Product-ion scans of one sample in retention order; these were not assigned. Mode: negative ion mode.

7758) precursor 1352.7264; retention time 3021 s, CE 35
455.3393,2 473.3198,8 489.3840,4 507.4616,22 584.2444,1 654.4391,4 714.4127,2 750.3414,5 767.4769,1 878.4889,5 903.6533,1 974.5756,3 992.6106,26 993.6001,8 1037.6290,2 1055.5122,13 1076.4877,1 1086.5306,1 1092.7148,1 1104.2345,1 1121.6829,5 1159.6819,15 1203.6731,30 1290.6896,5 1308.7914,2 1316.6487,1 1334.6228,100 1335.5859,2

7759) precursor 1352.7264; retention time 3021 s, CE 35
455.3489,2 473.3069,9 489.4887,4 507.4000,29 508.3993,4 654.6224,2 714.4608,3 750.4359,5 878.4652,6 974.4839,2 992.6129,30 993.6241,15 994.5613,4 1037.5035,3 1055.5559,15 1056.5757,6 1121.6418,5 1122.7186,3 1159.6890,14 1160.6473,5 1203.5720,31 1204.7333,15 1286.6587,2 1290.6881,5 1291.7032,4 1308.6404,2 1334.6238,100 1335.6604,56

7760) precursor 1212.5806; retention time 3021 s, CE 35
1032.4020,3 1050.5283,100 1051.5613,19 1092.4968,11 1093.5970,3 1122.5151,29 1123.6224,6 1128.4917,1 1134.4899,6 1146.4999,2 1152.5571,7 1153.6659,1 1158.6787,1 1164.5551,2 1165.7380,1 1176.5220,8 1177.6339,2 1194.4998,20 1195.5570,4

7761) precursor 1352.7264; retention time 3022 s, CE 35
473.2802,6 474.3034,4 507.4420,15 508.4901,12 715.4287,2 750.2612,2 751.4534,3 878.4718,3 879.4626,4 975.5779,3 992.6594,8 993.6351,22 994.6847,11 1055.6093,3 1056.5950,9 1057.5488,4 1087.6687,2 1159.7839,2 1160.7255,13 1161.6863,4 1203.9189,6 1204.6520,25 1205.7046,6 1291.6444,5 1292.8115,2 1309.7416,2 1335.6650,100 1336.6733,29

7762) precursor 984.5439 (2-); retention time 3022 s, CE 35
835.5209,1 857.5380,4 900.5258,3 922.4521,2 940.5869,43 944.3572,1 962.4915,100

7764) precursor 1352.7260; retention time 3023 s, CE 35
455.3168,2 473.3677,8 489.4384,2 507.3687,23 584.2090,2 654.4738,3 714.3970,2 750.1880,5 861.4446,1 878.6155,9 974.7133,4 992.5811,28 993.5807,10 1037.3618,1 1055.5669,14 1086.7205,2 1092.6686,1 1115.8301,1 1121.6158,4 1122.6178,2 1154.7184,1 1159.6813,13 1203.0737,2 1203.7190,25 1235.5320,1 1290.6716,8 1334.6581,100 1335.6650,2

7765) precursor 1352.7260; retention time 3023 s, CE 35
473.2524,11 489.4246,3 507.4313,28 508.4793,6 654.3976,3 714.4194,3 750.3228,6 767.5983,2 878.5391,6 879.5446,4 974.5133,2 992.5990,30 993.5955,18 994.6207,4 1037.4893,3 1055.5671,12 1056.5271,5 1121.6243,3 1122.6550,3 1159.7496,15 1160.7888,7 1203.5802,29 1204.7378,12 1235.7911,2 1290.8892,6 1308.6888,2 1334.6262,100 1335.6544,59

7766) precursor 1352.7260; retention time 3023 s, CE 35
473.2594,6 474.3482,4 489.3718,2 507.3936,17 508.4815,9 751.4466,4 879.5416,4 975.7006,2 992.7455,11 993.6259,27 994.5922,9 995.7283,3 1056.0441,6 1056.7061,8 1057.7745,3 1093.5710,2 1122.6967,3 1155.3013,2 1159.6046,2 1160.7361,13 1161.7529,4 1203.6174,5 1204.6029,27 1205.6718,7 1291.5900,8 1292.7705,2 1335.6313,100 1336.6187,38

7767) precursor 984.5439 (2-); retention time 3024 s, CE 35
836.0125,3 857.7551,4 901.1176,7 923.2299,5 941.0438,44 941.9067,2 963.1288,100 967.4944,2

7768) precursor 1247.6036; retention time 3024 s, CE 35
606.5123,3 703.4834,6 985.4720,2 1003.5811,27 1101.4143,11 1229.5880,100

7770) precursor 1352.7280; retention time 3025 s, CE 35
473.3514,7 474.3213,3 489.3472,2 507.4350,16 508.3907,10 655.5724,2 750.2897,2 751.4098,4 878.5514,2 879.5453,3 975.7639,3 992.5785,7 993.6281,24 994.5985,12 1038.4713,2 1055.4614,2 1056.5354,9 1057.5408,2 1122.6140,3 1159.7605,3 1160.6899,11 1161.8615,2 1203.9874,10 1204.6663,21 1205.6438,5 1291.6580,6 1335.6501,100 1336.7017,29

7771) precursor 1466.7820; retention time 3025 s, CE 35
514.2432,2 661.5206,3 733.4683,7 903.6156,2 958.4678,2 976.4182,2 1048.6118,3 1050.5350,6 1073.5431,21 1074.6100,2 1090.5983,15 1091.6440,13 1160.6808,12 1197.6970,10 1202.6033,5 1215.7057,3 1220.8220,3 1223.5032,3 1257.7964,11 1259.5084,5 1284.5549,13 1301.6986,31 1406.7117,17 1422.8389,3 1424.6960,100 1431.6770,17 1448.7043,49 1449.6378,98

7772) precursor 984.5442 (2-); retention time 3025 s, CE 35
498.5070,2 509.2898,2 681.4586,2 758.7130,3 789.6652,1 869.4432,1 893.5017,2 901.0338,59 922.8988,24 941.3417,61 944.0876,2 945.3455,4 953.1843,3 958.6868,4 963.0308,100 963.6469,73 966.6157,11 967.5535,11 1133.6780,1 1462.6455,1 1676.0466,2 1677.6266,2 1838.0745,1 1859.7721,2 1936.8275,2 1949.4236,1 1955.2419,2 1965.6956,2

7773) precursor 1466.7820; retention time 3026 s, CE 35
733.5187,6 1050.5879,7 1073.6283,16 1074.6123,13 1090.6584,18 1091.6190,16 1092.6287,8 1160.5050,9 1197.7065,8 1198.7700,6 1202.6771,6 1223.6158,4 1257.7234,9 1258.7400,6 1259.7003,5 1284.5298,7 1285.6317,5 1301.6528,37 1302.6873,16 1406.7020,12 1407.7297,10 1424.6853,79 1425.7113,55 1431.7506,12 1432.7820,9 1448.7294,46 1449.7235,100 1450.8539,50

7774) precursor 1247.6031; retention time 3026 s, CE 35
525.3434,1 606.4712,5 703.1725,5 703.7827,2 985.6094,2 1003.5725,22 1101.4635,9 1229.5991,100

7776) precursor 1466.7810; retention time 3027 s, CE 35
432.3593,2 489.3244,3 733.4727,5 804.5965,3 976.4626,4 1049.6732,3 1050.6658,7 1073.0178,3 1073.7340,18 1090.6442,16 1091.6163,10 1160.6310,9 1197.6986,9 1202.5824,6 1223.7133,3 1240.6687,4 1257.6757,10 1259.6191,8 1284.0752,3 1284.8007,8 1301.6318,30 1406.7836,14 1422.7158,3 1424.7064,96 1430.5958,2 1431.6874,15 1448.6693,49 1449.7411,100

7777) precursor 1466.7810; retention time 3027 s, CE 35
432.3726,4 661.5279,5 733.5190,4 1049.7759,5 1050.5825,7 1073.5844,20 1074.6798,9 1090.6309,16 1091.6372,22 1092.6967,7 1160.5619,8 1161.5477,6 1197.4718,10 1257.6641,10 1258.7775,5 1284.5123,6 1285.6853,7 1301.6891,30 1302.6460,19 1406.7059,13 1407.7440,14 1424.7484,71 1425.7750,66 1431.6295,8 1432.7023,11 1448.7517,37 1449.7220,100 1450.7433,71

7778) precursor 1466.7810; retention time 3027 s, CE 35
733.5674,4 1051.5730,6 1073.5867,6 1074.5815,22 1075.7083,4 1090.6078,4 1091.6312,15 1092.6263,11 1161.5298,9 1198.5967,10 1258.7278,10 1259.7142,4 1260.6573,4 1284.8176,4 1285.6074,9 1301.6298,5 1302.6913,36 1303.6844,8 1407.7202,16 1408.7288,6 1425.1536,13 1425.7632,74 1426.8221,30 1432.6608,9 1433.7657,4 1449.6415,53 1450.6803,100 1451.7306,30

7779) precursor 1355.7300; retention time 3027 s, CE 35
473.3607,3 474.2860,3 475.4050,2 507.4674,12 508.4519,8 509.4605,3 750.5389,2 751.4402,3 752.4156,2 879.5839,2 880.4625,2 992.6891,6 993.7755,10 994.7052,16 995.6996,6 1056.6611,3 1057.5918,7 1123.7172,3 1159.7212,2 1160.7535,3 1161.7172,7 1203.6213,4 1204.7510,4 1205.6609,20 1206.7511,2 1292.6959,5 1336.6472,100 1337.6786,17

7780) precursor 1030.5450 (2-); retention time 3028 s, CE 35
751.5571,41 752.5280,10 822.7168,49 849.2808,8 857.7742,35 915.0803,7 923.6986,11 935.5229,9 944.1335,7 965.1433,20 973.0503,10 973.7548,9 989.4343,19 991.3497,8 997.8738,36 998.7162,24 999.8640,54 1000.8456,17 1004.2637,20 1006.9075,100 1007.8569,12 1009.8588,36 1012.9612,83 1013.6227,80 1015.8967,86 1291.5811,21 1292.4509,10 1645.7712,14

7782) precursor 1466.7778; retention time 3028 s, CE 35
489.3101,4 661.4814,3 733.4919,7 804.3903,3 829.6305,3 903.5497,3 976.5721,3 1048.4611,2 1050.6753,7 1073.7026,25 1090.6145,17 1091.6691,14 1160.5502,7 1197.5775,8 1202.6986,5 1215.6920,3 1223.4697,5 1257.7094,9 1259.6566,6 1283.7119,2 1284.5461,9 1301.6615,32 1372.6747,3 1406.7776,19 1424.6935,100 1431.6942,19 1448.8336,69 1449.7067,94

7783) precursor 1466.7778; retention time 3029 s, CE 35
661.4232,5 733.1250,6 804.4695,4 1050.7850,6 1073.5973,19 1074.6655,19 1090.6174,9 1091.6191,19 1092.6179,10 1160.5671,7 1161.5852,8 1197.6400,8 1198.6249,6 1202.5608,4 1257.6138,7 1258.7527,6 1285.6467,10 1301.5919,24 1302.7367,34 1406.6366,9 1407.7075,20 1424.7479,45 1425.7333,100 1431.7969,6 1432.7428,9 1448.8448,45 1449.7300,82 1450.7010,91

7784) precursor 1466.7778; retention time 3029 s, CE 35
733.4913,4 1051.6552,4 1074.5787,15 1075.7043,8 1091.3490,15 1092.5883,13 1093.7386,6 1161.6406,4 1198.6077,10 1199.5317,4 1203.4530,4 1258.6809,7 1259.6522,5 1285.7163,6 1286.7480,5 1301.7142,5 1302.7103,25 1303.6726,7 1407.6609,10 1408.7964,12 1425.2208,17 1425.8478,57 1426.7761,47 1432.6803,8 1433.7286,9 1449.5731,44 1450.6614,100 1451.7037,61

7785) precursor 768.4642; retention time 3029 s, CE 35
252.1411,2 296.2803,1 298.2127,3 340.2819,5 342.2980,2 365.2805,2 374.3270,5 393.2030,12 410.3243,11 411.3362,1 439.3372,3 464.3693,1 471.4674,40 507.3832,3 570.4640,9 583.2629,1 593.4760,22 619.4283,70 637.4136,100 669.5042,2 724.5168,4 728.9405,1 750.4850,2 751.3915,1

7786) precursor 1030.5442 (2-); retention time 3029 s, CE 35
751.5392,25 752.6026,6 822.7856,31 848.9015,7 857.7791,27 923.7886,14 944.0022,5 944.6270,6 956.8804,7 964.8300,6 965.6509,5 973.2134,10 989.2974,8 992.2778,4 997.9817,24 998.6725,9 999.8450,26 1000.9038,16 1004.2686,15 1006.6062,44 1007.2604,36 1009.8889,25 1013.2181,100 1014.1851,7 1015.7769,54 1291.5684,15 1292.6337,7 1646.9788,5

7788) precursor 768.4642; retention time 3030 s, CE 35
277.1067,3 296.2098,3 340.2157,8 342.1910,2 374.3192,4 392.7430,4 410.3882,10 411.3964,2 464.4981,1 471.3510,34 476.2782,1 489.3016,2 507.4583,3 570.3655,7 593.5322,19 619.4183,73 637.3957,100 669.4874,3 724.7369,2 728.9326,1 750.4356,3

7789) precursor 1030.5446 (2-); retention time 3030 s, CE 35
751.5286,27 752.6244,5 814.3192,4 822.7235,36 848.6763,4 857.7196,18 923.7753,14 935.4065,4 944.0276,8 944.6888,7 964.8450,8 965.6658,5 973.2051,5 989.3112,7 992.2972,5 994.9170,7 998.0193,24 998.6621,9 999.8585,22 1000.9535,10 1004.3186,15 1006.9055,78 1009.7990,22 1013.2332,100 1015.8743,64 1291.5312,14 1292.6912,4 1645.7548,7

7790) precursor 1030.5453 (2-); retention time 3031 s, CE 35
744.8097,9 751.5757,34 822.5997,54 836.9810,6 849.1039,6 857.5984,41 866.0121,6 923.5879,9 944.1803,11 956.7173,6 965.2789,12 989.2245,16 992.0842,10 994.6045,6 997.7432,44 998.6511,9 999.7449,34 1000.6115,10 1001.2323,8 1004.0463,8 1004.7131,6 1006.7314,100 1009.7295,35 1012.9277,98 1013.6899,28 1015.6593,88 1291.6438,23 1645.7499,15

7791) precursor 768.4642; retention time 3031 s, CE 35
277.2905,2 296.0571,3 340.2805,10 341.4138,2 342.3016,3 343.1359,2 365.3184,2 374.4155,4 393.3074,14 395.3246,2 410.4067,11 411.3203,8 439.3387,2 471.3359,36 472.3731,15 489.5832,2 507.3538,2 508.5764,3 570.2862,8 571.4713,4 593.5095,19 594.5330,13 619.5110,60 620.5345,39 637.3976,100 638.4409,60 725.6081,5 729.0190,22

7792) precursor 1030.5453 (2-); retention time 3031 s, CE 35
751.5430,18 752.4829,12 822.7815,34 823.7117,8 849.3320,8 857.6989,23 858.5828,9 923.9467,23 944.5825,14 964.8539,5 973.3323,8 989.5815,14 998.2770,30 999.5122,7 1000.1766,15 1001.3167,15 1004.3678,10 1006.4867,22 1007.3098,63 1009.9108,27 1010.6968,5 1012.5820,23 1013.5801,100 1014.4807,7 1015.9036,64 1291.5652,11 1292.6814,8 1647.3215,8

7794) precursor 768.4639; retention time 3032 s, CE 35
277.3081,2 294.2090,1 296.1274,3 298.1997,2 340.2271,7 342.1392,6 374.3148,2 393.4435,13 410.3808,10 411.2737,2 422.7145,1 438.5035,3 439.3955,1 464.4470,3 471.4235,34 489.4340,2 507.4918,4 511.3764,1 520.3137,1 570.4569,10 593.5282,29 619.5464,80 637.5341,100 669.4792,2 724.4933,3

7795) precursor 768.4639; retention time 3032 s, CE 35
277.2642,2 296.2176,3 340.2414,9 341.3643,2 342.2089,3 374.3271,4 393.3624,10 394.3217,2 395.3731,2 410.3558,8 411.4539,6 439.4001,4 471.3577,43 472.4271,17 507.4450,3 508.5654,2 570.4326,6 571.3442,6 593.4849,21 594.4858,13 619.4644,63 620.5219,47 637.4595,100 638.5170,58 669.6130,3 724.6993,3 725.6093,3 729.0318,13

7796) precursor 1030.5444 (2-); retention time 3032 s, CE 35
616.5546,13 751.3807,20 769.9958,9 821.4785,15 822.7455,11 858.0050,15 896.2179,18 923.6648,8 924.4703,6 944.1769,22 945.7487,13 949.1102,13 973.7573,16 977.8179,9 990.8973,9 998.0823,15 1000.1570,17 1004.0825,7 1004.7825,35 1006.7830,100 1009.7007,24 1013.1100,82 1013.7516,26 1015.4529,23 1229.5294,10 1291.4730,10 1646.6464,10 1958.3766,11

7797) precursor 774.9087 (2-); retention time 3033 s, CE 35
676.2039,1 752.9601,100 753.6231,3

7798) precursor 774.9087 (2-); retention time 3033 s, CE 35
358.1796,1 753.1757,100 754.0779,16 904.4399,2

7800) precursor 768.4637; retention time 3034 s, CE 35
277.2616,2 296.2401,4 340.3188,8 341.3918,3 342.2412,3 365.3133,2 374.3132,3 392.8495,2 393.4787,11 410.2907,14 411.3836,6 439.4716,3 464.5337,2 471.3567,36 472.4163,13 507.4905,3 570.4600,7 571.4574,6 593.4348,21 594.5008,15 619.4450,68 620.4650,46 637.4515,100 638.4568,58 725.2527,3 725.8595,3 728.9727,10 729.8323,2

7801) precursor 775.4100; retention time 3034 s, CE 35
753.2014,100

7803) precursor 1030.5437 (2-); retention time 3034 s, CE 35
751.4749,49 822.5179,40 823.1505,11 848.7034,11 857.5612,40 858.1688,9 923.5933,21 944.2959,16 949.9025,8 965.0569,14 973.1515,19 989.1925,20 995.0619,11 997.9358,60 999.0044,8 999.7585,32 1000.6676,13 1001.3173,7 1004.1906,19 1006.5586,70 1007.1907,31 1009.6934,47 1012.9841,100 1013.5906,50 1015.8079,87 1291.5701,25 1645.8909,10 1986.9070,10

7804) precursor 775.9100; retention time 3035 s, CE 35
753.4393,100 754.5728,4

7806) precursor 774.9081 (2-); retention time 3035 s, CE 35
753.1380,100

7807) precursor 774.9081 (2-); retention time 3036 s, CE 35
753.0264,100 753.6534,10

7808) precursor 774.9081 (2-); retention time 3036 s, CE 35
675.8204,5 676.5519,1 744.9498,5 753.4259,100 754.2368,17

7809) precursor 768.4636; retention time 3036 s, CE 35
340.1976,5 341.2107,6 374.2801,3 375.3678,3 393.3802,10 394.4337,9 410.2695,4 411.3225,10 412.4881,5 439.3985,4 471.3718,19 472.3758,35 473.4473,8 570.6102,4 571.5802,5 572.4014,3 593.6154,4 594.6209,26 595.4943,7 619.4963,15 620.4879,76 621.4914,26 637.6638,26 638.4772,100 639.4835,41 725.5722,3 726.4651,3 730.0580,3

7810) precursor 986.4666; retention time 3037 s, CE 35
468.3668,6 486.2681,1 713.4811,2 836.4119,1 854.4344,2 889.3853,1 896.4155,2 901.3785,7 902.3450,1 906.5613,53 908.2517,2 908.9943,1 922.6754,1 923.6505,3 926.5167,2 941.5153,11 945.2649,1 950.3608,3 963.5747,16 968.4563,100

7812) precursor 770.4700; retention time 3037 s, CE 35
340.2094,4 341.2429,5 342.1227,6 375.3714,3 393.3789,8 394.3154,8 395.4692,5 410.3686,7 411.3776,8 412.3782,3 471.4211,18 472.4052,35 473.4779,9 508.4841,3 570.4664,3 571.4825,9 593.5557,6 594.5268,21 595.5541,10 619.4841,18 620.4556,73 621.5226,29 637.4925,22 638.4579,100 639.5192,49 670.7707,3 725.5528,3 726.5240,3

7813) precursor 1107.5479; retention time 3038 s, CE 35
431.4057,20 486.3118,2 528.3981,4 546.3703,10 671.4454,1 674.5023,1 675.4438,2 677.5813,2 715.6403,1 768.5979,1 772.6028,4 773.5366,1 785.5050,2 790.4408,17 803.5325,19 857.6299,1 861.6033,2 921.7008,1 988.6246,12 1032.5110,15 1045.6047,4 1063.6516,6 1085.6288,8 1089.5083,100

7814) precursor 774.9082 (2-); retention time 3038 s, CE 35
676.6384,1 753.3995,68 754.0897,100

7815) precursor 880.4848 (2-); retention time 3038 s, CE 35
858.8511,100

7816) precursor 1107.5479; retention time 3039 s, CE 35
431.2230,24 432.2106,6 486.4122,2 528.4379,3 546.4001,8 675.4837,2 676.3237,2 742.5511,2 768.4457,2 772.4060,3 773.4526,3 774.5772,5 790.4793,23 791.4547,11 803.4233,16 804.5063,8 861.4823,3 867.4618,2 903.6183,2 988.5546,10 989.5756,6 1032.4293,14 1033.6224,10 1045.5742,4 1046.6313,3 1086.2141,2 1089.4722,100 1090.6240,60

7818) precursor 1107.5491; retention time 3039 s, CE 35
332.2947,2 429.3882,1 431.3601,23 486.4339,2 528.4858,4 542.6212,2 546.4500,11 657.3539,1 674.4301,2 675.5071,2 676.2913,1 677.5175,2 718.6753,1 741.5155,2 772.6661,1 774.5990,3 785.4090,1 790.4536,28 803.4862,20 831.5068,1 861.5724,1 903.5256,1 921.5817,2 988.6479,13 1032.4589,17 1045.3918,3 1061.4634,1 1089.6025,100

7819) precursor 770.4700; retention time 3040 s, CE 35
340.2564,4 341.2542,9 342.3088,3 375.3018,3 393.2845,8 394.3974,8 395.3891,4 410.3359,5 411.3736,6 412.4131,4 439.2737,5 440.3511,4 471.2920,16 472.3824,38 473.4510,10 508.4140,4 571.4279,5 572.6503,6 593.8471,8 594.5726,18 595.6266,8 619.4498,16 620.5131,64 621.4980,26 637.4703,21 638.4809,100 639.5553,40 725.5101,3

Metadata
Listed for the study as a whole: food metagenome, blank sample
Acquired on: LTQ-FT (Thermo Fisher Scientific)
Run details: food: Cheeses (processed); organism: food metagenome
Dataset: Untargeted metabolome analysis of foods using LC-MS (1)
